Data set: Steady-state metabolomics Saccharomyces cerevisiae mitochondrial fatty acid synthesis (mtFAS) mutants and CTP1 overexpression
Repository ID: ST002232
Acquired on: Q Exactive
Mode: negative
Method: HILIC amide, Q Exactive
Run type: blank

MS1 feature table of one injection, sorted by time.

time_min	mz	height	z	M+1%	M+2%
10.86	238.085	2.5e6	-	-	-
10.86	187.063	2.5e6	-	-	-
10.86	161.047	2.3e6	-	-	-
10.86	82.041	2.3e6	-	-	-
10.86	182.047	2.3e6	-	-	-
10.86	135.068	2.3e6	-	-	-
10.86	199.074	2.2e6	-	-	-
10.86	239.105	2.2e6	1	12	-
10.86	177.078	2.2e6	-	-	-
10.86	214.074	2.1e6	-	-	-
10.86	82.030	2.1e6	-	-	-
10.86	202.074	2.1e6	-	-	-
10.86	188.094	1.9e6	-	-	-
10.86	227.105	1.9e6	-	-	-
10.86	170.047	1.8e6	-	-	-
10.86	216.089	1.8e6	-	-	-
10.86	264.100	1.7e6	-	-	-
10.86	188.058	1.7e6	-	-	-
10.86	190.074	1.7e6	-	-	-
10.86	162.079	1.6e6	-	-	-
10.86	201.078	1.6e6	-	-	-
10.86	134.060	1.6e6	-	-	-
10.86	266.116	1.5e6	1	16	-
10.86	251.105	1.5e6	-	-	-
10.86	160.063	1.5e6	-	-	-
10.86	150.031	1.5e6	-	-	-
10.86	187.074	1.5e6	-	-	-
10.86	224.094	1.4e6	-	-	-
10.86	81.046	1.3e6	-	-	-
10.86	278.116	1.3e6	-	-	-
10.86	241.084	1.2e6	-	-	-
10.86	191.094	1.2e6	-	-	-
10.86	203.094	1.2e6	-	-	-
10.86	104.026	1.2e6	-	-	-
10.86	195.068	1.1e6	-	-	-
10.86	226.085	1.1e6	-	-	-
10.86	204.089	1.1e6	-	-	-
10.86	229.084	1.1e6	-	-	-
10.86	279.111	1.1e6	-	-	-
10.86	226.074	1.1e6	-	-	-
10.86	197.058	1.1e6	-	-	-
10.86	243.100	1.1e6	-	-	-
10.86	255.100	1.1e6	-	-	-
10.86	199.063	1.1e6	-	-	-
10.86	132.061	1.1e6	-	-	-
10.86	291.111	1.0e6	-	-	-
10.86	249.089	1.0e6	-	-	-
10.86	276.100	9.8e5	-	-	-
10.86	146.047	9.4e5	-	-	-
10.86	305.127	9.1e5	-	-	-
10.86	235.074	9.0e5	-	-	-
10.86	250.085	8.8e5	-	-	-
10.86	140.047	8.7e5	-	-	-
10.86	253.084	8.7e5	-	-	-
10.86	208.063	8.5e5	-	-	-
10.86	165.078	8.4e5	-	-	-
10.86	212.058	7.8e5	-	-	-
10.86	253.121	7.5e5	-	-	-
10.86	267.100	7.4e5	-	-	-
10.86	152.047	7.4e5	-	-	-
10.86	176.094	7.2e5	-	-	-
10.86	203.058	7.0e5	-	-	-
10.86	218.068	6.9e5	-	-	-
10.86	185.058	6.7e5	-	-	-
10.86	232.084	6.6e5	-	-	-
10.86	277.095	6.6e5	-	-	-
10.86	133.057	6.6e5	-	-	-
10.86	176.058	6.5e5	-	-	-
10.86	162.031	6.4e5	-	-	-
10.86	226.110	6.4e5	-	-	-
10.86	290.116	6.3e5	-	-	-
10.86	270.111	6.2e5	-	-	-
10.86	179.058	6.1e5	-	-	-
10.86	217.109	6.0e5	-	-	-
10.86	217.073	6.0e5	-	-	-
10.86	330.122	5.9e5	-	-	-
10.86	129.034	5.8e5	-	-	-
10.86	280.131	5.8e5	-	-	-
10.87	384.935	2.8e6	-	-	-
10.87	520.910	1.6e6	-	-	-
10.87	342.873	1.1e6	-	-	-
10.88	275.011	3.2e6	-	-	-
10.88	180.973	3.0e6	-	-	-
10.88	452.923	2.6e6	-	-	-
10.88	274.885	7.8e5	-	-	-
10.88	466.938	6.4e5	-	-	-
10.88	179.989	1.9e6	-	-	-
10.88	102.957	1.2e6	-	-	-
10.89	114.934	1.0e6	-	-	-
10.89	279.111	1.0e6	-	-	-
10.89	172.071	8.2e5	-	-	-
10.89	254.116	7.4e5	-	-	-
10.89	269.116	6.2e5	-	-	-
10.89	332.138	6.0e5	-	-	-
10.89	118.927	5.8e5	-	-	-
10.89	169.052	3.3e6	-	-	-
10.89	182.047	3.2e6	-	-	-
10.89	211.074	3.1e6	-	-	-
10.89	149.047	2.9e6	-	-	-
10.89	147.031	2.5e6	-	-	-
